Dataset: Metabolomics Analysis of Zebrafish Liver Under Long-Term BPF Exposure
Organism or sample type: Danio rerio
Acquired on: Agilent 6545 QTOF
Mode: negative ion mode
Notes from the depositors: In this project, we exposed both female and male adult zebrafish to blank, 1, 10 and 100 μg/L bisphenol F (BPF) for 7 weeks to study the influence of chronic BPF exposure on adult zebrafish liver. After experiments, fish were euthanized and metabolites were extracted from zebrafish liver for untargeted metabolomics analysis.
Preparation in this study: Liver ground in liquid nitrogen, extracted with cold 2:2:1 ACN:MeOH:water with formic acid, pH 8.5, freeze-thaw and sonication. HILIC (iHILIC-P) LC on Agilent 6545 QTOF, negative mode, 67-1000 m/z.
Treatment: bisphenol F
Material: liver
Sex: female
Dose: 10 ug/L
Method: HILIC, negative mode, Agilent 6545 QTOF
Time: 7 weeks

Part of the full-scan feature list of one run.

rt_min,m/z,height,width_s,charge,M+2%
7.01,88.0,2.3e3,11,-,-
7.03,115.0,6.2e2,13,-,-
7.04,182.1,4.1e3,8,-,-
7.04,79.0,2.7e3,9,-,-
7.04,123.0,1.5e3,8,-,-
7.04,228.1,1.3e3,9,-,-
7.04,103.0,8.3e2,11,-,-
7.04,168.0,5.3e2,7,-,-
7.06,244.1,1.5e4,8,1,-
7.06,97.0,1.4e4,8,-,-
7.06,96.0,1.7e3,8,-,-
7.06,167.0,8.4e2,9,-,-
7.06,548.2,6.7e2,6,-,-
7.06,124.0,5.0e2,5,-,-
7.06,280.0,4.5e2,7,-,-
7.09,166.1,4.3e2,45,-,-
7.11,117.0,5.6e3,5,-,-
7.12,168.0,1.4e3,11,-,-
7.12,154.1,1.3e3,9,-,-
7.12,134.0,7.4e2,9,-,-
7.14,209.0,5.1e2,5,-,-
7.16,171.0,5.9e3,6,-,-
7.19,147.0,3.2e3,8,-,-
7.22,323.0,2.5e3,8,1,-
7.22,558.1,2.3e3,8,1,-
7.22,83.0,4.5e2,13,-,-
7.24,145.0,1.6e4,7,-,-
7.26,101.0,3.9e3,8,-,-
7.26,649.2,1.2e3,6,1,-
7.26,179.1,7.4e2,29,-,-
7.27,91.0,1.6e3,5,-,-
7.27,425.1,7.0e2,20,-,-
7.27,549.2,4.7e2,18,-,-
7.32,487.1,6.7e2,8,-,-
7.36,606.1,2.1e4,7,1,4
7.37,91.0,1.7e3,17,-,-
7.39,210.0,2.0e3,8,-,-
7.41,347.0,1.9e4,7,1,1
7.41,426.0,7.5e3,9,1,-
7.41,851.2,6.3e2,9,-,-
7.42,503.2,8.6e3,18,1,-
7.42,341.1,4.3e3,19,1,-
7.42,161.0,2.7e3,19,-,-
7.42,383.1,6.7e2,18,-,-
7.44,443.1,8.3e2,19,-,-
7.46,613.1,5.4e2,8,-,-
7.49,445.0,5.0e2,6,-,-
7.51,601.1,8.0e2,7,-,-
7.51,229.0,5.5e2,12,-,-
7.52,327.0,4.2e2,5,-,-
7.54,140.0,7.0e2,10,-,-
7.54,71.0,4.7e2,14,-,-
7.56,196.9,9.4e2,13,-,-
7.57,115.0,3.4e3,13,-,-
7.57,79.0,2.9e3,15,-,-
7.57,292.9,2.1e3,9,-,-
7.57,194.9,2.1e3,11,-,-
7.57,254.9,5.0e2,10,-,-
7.59,133.0,6.3e4,11,1,-
7.59,97.0,1.2e4,13,-,-
7.59,231.0,1.0e3,9,-,-
7.59,176.9,5.0e2,10,-,-
7.61,175.0,4.3e2,19,-,-
7.62,207.0,3.9e3,9,-,-
7.62,89.0,5.9e2,13,-,-
7.62,305.0,4.9e2,8,-,-
7.64,153.0,2.2e3,8,-,-
7.64,91.0,1.6e3,12,-,-
7.64,196.0,7.1e2,8,-,-
7.66,135.0,3.5e3,13,-,-
7.66,455.0,5.2e2,6,-,-
7.67,467.0,5.0e2,6,-,-
7.69,259.0,5.3e3,14,1,-
7.69,357.0,2.4e3,8,-,-
7.69,519.1,9.8e2,7,-,-
7.79,387.0,8.4e2,7,-,-
7.79,549.1,6.4e2,5,-,-
7.82,289.0,4.4e3,9,1,-
7.82,579.1,5.7e2,5,-,-
7.85,565.0,2.4e4,8,1,3
7.85,91.0,1.5e3,8,-,-
7.89,665.2,8.3e3,16,1,6
7.94,403.0,7.6e2,11,-,-
7.95,169.0,1.8e4,9,1,4
7.95,362.1,1.1e3,8,-,-
8.00,91.0,1.7e3,7,-,-
8.00,185.0,1.2e3,9,-,-
8.02,506.0,8.8e3,13,1,-
8.02,528.0,4.7e2,13,-,-
8.04,149.0,5.7e2,13,-,-
8.07,84.0,5.4e3,523,-,-
8.07,519.1,2.1e3,7,-,-
8.10,259.0,1.3e4,8,1,-
8.10,357.0,1.0e4,7,1,6
8.14,139.0,1.7e3,9,-,-
8.19,173.0,1.4e3,8,-,-
8.20,351.1,1.6e3,10,-,-
8.22,174.9,1.2e3,13,-,-
8.22,283.0,8.7e2,13,-,-
8.22,129.0,5.6e2,7,-,-
8.22,250.0,4.4e2,11,-,-
8.24,97.0,2.4e4,14,-,-
8.24,194.9,1.0e4,12,-,-
8.24,196.9,8.9e2,14,-,-
8.24,252.9,6.3e2,12,-,-
8.25,99.0,9.3e2,13,-,-
8.25,80.0,7.0e2,16,-,-
8.25,176.9,4.5e2,4,-,-
8.27,264.9,3.1e3,6,-,-
8.27,371.5,1.7e3,8,-,-
8.27,744.1,1.3e3,9,-,-
8.27,372.0,4.6e2,6,-,-
8.29,79.0,1.5e3,9,-,-
8.30,167.0,3.7e3,9,-,-
8.30,588.1,4.8e2,9,-,-
8.32,270.9,8.7e2,15,-,-
8.32,245.0,8.7e2,6,-,-
8.33,89.0,2.2e3,14,-,-
8.37,194.9,9.2e2,25,-,-
8.37,83.0,4.9e2,36,-,-
8.38,116.9,7.7e2,19,-,-
8.40,189.0,7.1e2,9,-,-
8.43,173.0,1.3e3,13,-,-
8.52,483.0,4.3e2,14,-,-
8.53,442.0,4.4e2,10,-,-
8.57,91.0,1.7e3,48,-,-
8.62,611.1,2.3e3,8,1,15
8.62,305.1,9.8e2,9,-,-
8.62,123.0,7.4e2,12,-,-
8.63,145.0,9.1e2,15,-,-
8.65,101.0,4.2e3,12,-,-
8.72,182.9,1.5e3,5,-,-
8.77,117.0,4.6e4,10,1,6
8.77,161.0,1.4e4,10,1,6
8.77,238.9,7.2e2,7,-,-
8.77,156.9,7.0e2,7,-,-
8.78,73.0,1.4e4,11,-,-
8.78,198.9,7.2e3,8,-,-
8.78,154.9,4.8e3,8,-,-
8.78,236.9,3.2e3,7,-,-
8.78,298.9,1.2e3,7,-,-
8.78,200.9,1.0e3,10,-,-
8.78,336.8,9.7e2,7,-,-
8.78,75.0,9.0e2,11,-,-
8.78,292.8,5.0e2,5,-,-
8.80,260.9,4.3e2,12,-,-
8.82,282.9,5.0e2,8,-,-
8.82,276.9,4.3e2,10,-,-
8.85,182.9,3.8e3,12,-,-
8.85,220.9,2.1e3,11,-,-
8.87,138.9,4.1e3,11,-,-
8.90,145.0,2.8e3,14,-,-
8.90,204.9,2.1e3,8,-,-
8.92,101.0,1.7e4,12,-,-
8.92,123.0,4.1e3,9,-,-
8.92,167.0,2.4e3,9,-,-
8.92,188.9,9.3e2,9,-,-
8.92,85.0,5.3e2,14,-,-
8.96,579.0,2.1e3,10,1,-
9.13,145.1,1.2e3,10,-,-
9.23,91.0,1.4e3,14,-,-
9.23,173.1,1.2e3,12,-,-
9.30,194.9,6.2e2,88,-,-
9.30,115.1,4.4e2,42,-,-
9.38,320.1,9.1e2,9,-,-
9.41,104.0,1.5e3,258,-,-
9.48,91.0,1.8e3,13,-,-
9.96,95.0,8.0e3,288,1,-
10.13,154.9,5.7e2,133,-,-
10.23,77.0,6.5e2,193,-,-
10.26,105.9,7.0e2,265,-,-
10.36,173.0,2.5e3,138,-,-
10.69,97.0,4.5e2,12,-,-
13.64,133.0,4.5e2,282,-,-
13.77,97.0,1.0e3,74,-,-
13.91,191.0,1.4e3,171,-,-
13.99,175.0,5.1e3,247,-,-
14.04,156.9,8.5e2,96,-,-
15.95,293.2,5.0e2,32,-,-
15.96,77.0,4.6e2,84,-,-
16.01,337.9,3.4e3,5,-,-
16.01,173.0,3.0e3,9,-,-
16.01,91.0,2.0e3,392,-,-
16.01,283.3,6.4e2,4,-,-
16.03,249.0,5.0e4,5,-,-
16.03,560.9,2.1e3,5,-,-
16.03,339.9,1.3e3,5,-,-
16.08,119.0,4.2e4,15,-,-
16.50,119.0,1.6e4,6,-,-
17.18,119.0,1.4e4,9,-,-
17.40,119.0,1.4e4,10,-,-
17.53,119.0,1.3e4,7,-,-
17.75,119.0,1.3e4,9,-,-
17.93,119.0,1.3e4,14,-,-
18.13,119.0,1.3e4,8,-,-
18.21,196.0,4.4e2,26,-,-
18.96,119.0,1.3e4,33,-,-
19.11,103.0,4.5e2,175,-,-
19.21,119.0,1.3e4,16,-,-
19.55,119.0,1.3e4,9,-,-
19.62,119.0,1.3e4,16,-,-
20.05,95.0,4.2e2,43,-,-
20.07,119.0,1.3e4,7,-,-
20.18,119.0,1.2e4,4,-,-
20.40,85.0,4.7e2,60,-,-
20.70,119.0,1.2e4,11,-,-
20.88,119.0,1.2e4,7,-,-
21.15,119.0,1.3e4,15,-,-
21.33,119.0,1.2e4,10,-,-
21.77,119.0,1.2e4,12,-,-
21.92,119.0,1.2e4,10,-,-
22.12,119.0,1.2e4,14,-,-
22.33,119.0,1.2e4,38,-,-
23.02,119.0,1.2e4,11,-,-
23.15,119.0,1.2e4,14,-,-
23.15,85.0,4.4e2,52,-,-
23.34,119.0,1.2e4,7,-,-
23.49,119.0,1.2e4,9,-,-
23.67,119.0,1.2e4,5,-,-
